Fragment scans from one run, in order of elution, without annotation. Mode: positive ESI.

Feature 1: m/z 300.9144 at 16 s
89.0599 999
133.0860 656
283.1750 357
84.9599 287
282.0129 175
232.9290 100
158.9969 93
177.1127 92
189.0070 87
98.9755 83
116.9854 73
96.9220 70
293.0194 57
226.0029 56
170.9959 52
218.9493 51
80.9480 50
177.0087 48
128.9853 47
123.1178 43

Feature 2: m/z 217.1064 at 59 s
217.1056 999
194.9438 688
155.0705 570
173.0811 515
111.0442 346
157.0263 323
176.9719 300
149.0121 95
129.0701 70
173.0685 65
129.0547 60
192.9486 60
194.9830 59
209.9256 59
199.0963 58
80.9481 49
90.9924 47

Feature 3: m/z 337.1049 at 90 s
184.1698 999
337.1052 849

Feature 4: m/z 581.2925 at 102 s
501.3357 999
118.0688 752
581.2903 404
502.3421 278
184.1698 242
401.2443 88
359.3245 72
254.9849 63
114.9612 61
86.1055 59

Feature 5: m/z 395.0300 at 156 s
385.0490 999
367.0392 859
355.0459 447
386.0504 106
395.0331 91
368.0427 84
370.0259 73
278.0125 57
328.8211 56
323.4001 55
252.2582 51

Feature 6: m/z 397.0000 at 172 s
220.0275 999
204.0323 935
267.9942 710
397.0044 276
180.0319 118
206.0483 87
268.9946 81
169.0635 67
147.8372 62
80.9480 54

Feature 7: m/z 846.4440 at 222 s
119.0856 999
135.0804 286
415.2113 133
120.0890 72
281.1379 49
69.0338 43

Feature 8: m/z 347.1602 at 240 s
347.1560 999
80.9481 522
90.9767 341
95.0855 64
291.1213 62
180.8067 53
276.2161 50
91.9241 49
73.9175 41
70.0361 40
62.9978 39

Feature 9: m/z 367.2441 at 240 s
367.2462 999
90.9770 306
80.9481 146
59.0496 133
195.0614 77
351.0327 74

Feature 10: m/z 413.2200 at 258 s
119.0856 999
80.9480 152
371.1633 145
135.0802 130
90.9766 127

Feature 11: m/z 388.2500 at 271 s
89.0598 999
133.0862 609
371.2279 221
177.1123 150
87.0442 41
90.0633 41

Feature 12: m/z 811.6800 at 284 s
184.0735 999
86.0966 124
207.9980 104
124.9996 53
185.0766 46

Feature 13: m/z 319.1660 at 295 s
319.1666 999
184.8891 169
80.9482 125
90.9767 62
64.9781 36
186.9107 31
82.9454 29
57.0704 25

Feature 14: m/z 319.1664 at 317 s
319.1664 999
184.8890 280
82.9451 131
80.9480 84
182.8942 35
124.0873 20
313.8113 17
196.2479 16
71.0857 15
90.9767 14

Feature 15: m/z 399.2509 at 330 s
199.0730 999
57.0704 985
101.0961 531
184.0737 382
299.1618 378
55.0548 350
83.0856 333
73.0286 305
184.8892 268
162.9977 254
89.0595 91
85.1014 89
98.9840 80
90.9764 76
264.2685 75
143.0105 75
303.2983 73
124.9997 72
309.8058 72
80.9481 62
105.0252 56

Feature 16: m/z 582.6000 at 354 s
282.2784 999
281.2955 349
299.3063 337
283.2825 192
537.5384 136
538.5388 41

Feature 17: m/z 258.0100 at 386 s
87.9771 999
104.0083 702
190.0197 192
147.0141 156
105.0036 105
90.9765 74
148.0092 51

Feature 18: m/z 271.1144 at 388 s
271.1153 999
230.1404 856
231.1243 381
162.9978 266
135.0026 158
184.8891 93
90.9766 82
124.0870 50
149.0710 39
148.0871 38
104.0084 38

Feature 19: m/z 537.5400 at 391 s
282.2780 999
281.2951 300
299.3052 258
283.2818 208
537.5354 111
299.0622 106
64.9779 50
147.0143 47

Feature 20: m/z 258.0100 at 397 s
87.9771 999
104.0083 792
190.0198 234
147.0143 172
80.9481 123
90.9766 104
105.0035 97
148.0090 76

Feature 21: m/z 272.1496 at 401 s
272.1504 999
230.1403 529
231.1239 227
232.0694 221
162.9984 127
135.0023 73
124.0873 72
149.0710 62
148.0869 54
231.1437 50
90.9767 44
184.8890 24

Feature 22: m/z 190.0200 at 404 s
104.0084 999
87.9771 722
105.0037 299
148.0870 143
107.0605 125
125.0711 115
172.0871 102
149.0827 79
121.9663 78
173.0818 68
149.0707 52
62.9823 48
149.1073 46
118.9493 46
84.0446 43
150.1030 43
120.9652 42

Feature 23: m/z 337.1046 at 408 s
337.1048 999
90.9768 409
158.9642 206
226.9517 104
64.9778 28
184.8891 25
213.1134 23
172.0866 21
190.0969 18
295.1669 17

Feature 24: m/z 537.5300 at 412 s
282.2782 999
281.2950 318
299.3053 267
283.2822 199
90.9767 65
233.0253 60
147.0141 55
64.9778 48
80.9479 42

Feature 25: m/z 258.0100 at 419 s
87.9771 999
104.0084 690
190.0203 212
80.9481 194
147.0144 155
105.0038 121
90.9768 98
148.0092 64
155.9647 45

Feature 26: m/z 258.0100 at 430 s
87.9771 999
104.0083 787
190.0199 254
80.9481 165
147.0142 165
105.0037 138
90.9768 117
148.0092 78

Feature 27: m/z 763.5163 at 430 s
101.0710 999
59.0609 349
60.0448 101

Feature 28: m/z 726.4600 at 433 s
685.4341 999
686.4383 332
226.9521 111
158.9639 108
90.9766 90
370.1896 65
131.1373 60
124.0210 51
64.9778 51
74.8836 50
80.9481 50

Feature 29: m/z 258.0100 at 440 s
87.9771 999
104.0083 687
190.0200 291
147.0143 148
80.9481 129
105.0037 127
90.9767 76
148.0092 64
155.9647 42

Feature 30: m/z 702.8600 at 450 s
226.9517 999
158.9643 590
90.9767 475
362.9275 146
59.0497 83

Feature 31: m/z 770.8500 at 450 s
226.9516 999
158.9640 521
90.9766 358
362.9264 205
509.3155 57
317.2937 54
624.5481 52
65.0169 49
239.1917 44
84.1076 40
96.1032 40

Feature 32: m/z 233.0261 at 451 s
104.0083 999
87.9771 593
105.0037 337
147.0142 296
150.0659 264
83.0606 118
190.0971 93
148.0869 82
191.0932 66
148.0095 63
62.9820 50
149.0704 48
107.9669 44

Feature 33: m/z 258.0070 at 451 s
87.9771 999
104.0083 679
190.0199 237
147.0140 172
105.0039 124
80.9480 90
90.9766 78
148.0088 69

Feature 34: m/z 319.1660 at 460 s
319.1664 999
184.8890 116
90.9766 65
82.9451 60
80.9480 26
182.8942 17
252.8770 16
213.1137 14
278.1395 7
59.0607 5

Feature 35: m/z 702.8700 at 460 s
226.9518 999
158.9643 606
90.9767 536
362.9269 124
294.9383 47

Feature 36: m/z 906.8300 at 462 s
226.9517 999
158.9642 447
90.9767 347
362.9272 148
430.9138 124
286.9902 109

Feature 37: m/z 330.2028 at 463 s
207.1242 999
124.0870 667
165.1136 597
266.8730 453
284.8835 342
244.8889 287
226.8778 251
166.0977 187
148.0869 131
208.1275 108
57.9353 88
83.0605 84
182.8888 62
204.8728 55
264.8719 53
265.8747 49
230.1400 45
125.0709 44
125.0907 44
166.1168 44
199.8909 43

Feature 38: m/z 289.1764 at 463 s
166.0977 999
124.0870 999
165.1136 569
83.0606 120
244.8890 104
231.1243 93
148.0870 89
167.1017 88
226.8765 74
125.0710 71
266.8722 70
125.0907 63
166.1179 51
59.0609 46
284.8829 45
289.1754 42
57.9354 40
247.1160 40

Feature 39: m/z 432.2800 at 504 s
89.0597 999
133.0860 615
177.1119 129
162.0631 85
415.2503 79
210.7916 75
90.0631 71
124.8605 69
339.9654 68
135.0189 66
182.1642 61
203.0460 61

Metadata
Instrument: Q Exactive
Method: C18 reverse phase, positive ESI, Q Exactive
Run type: blank
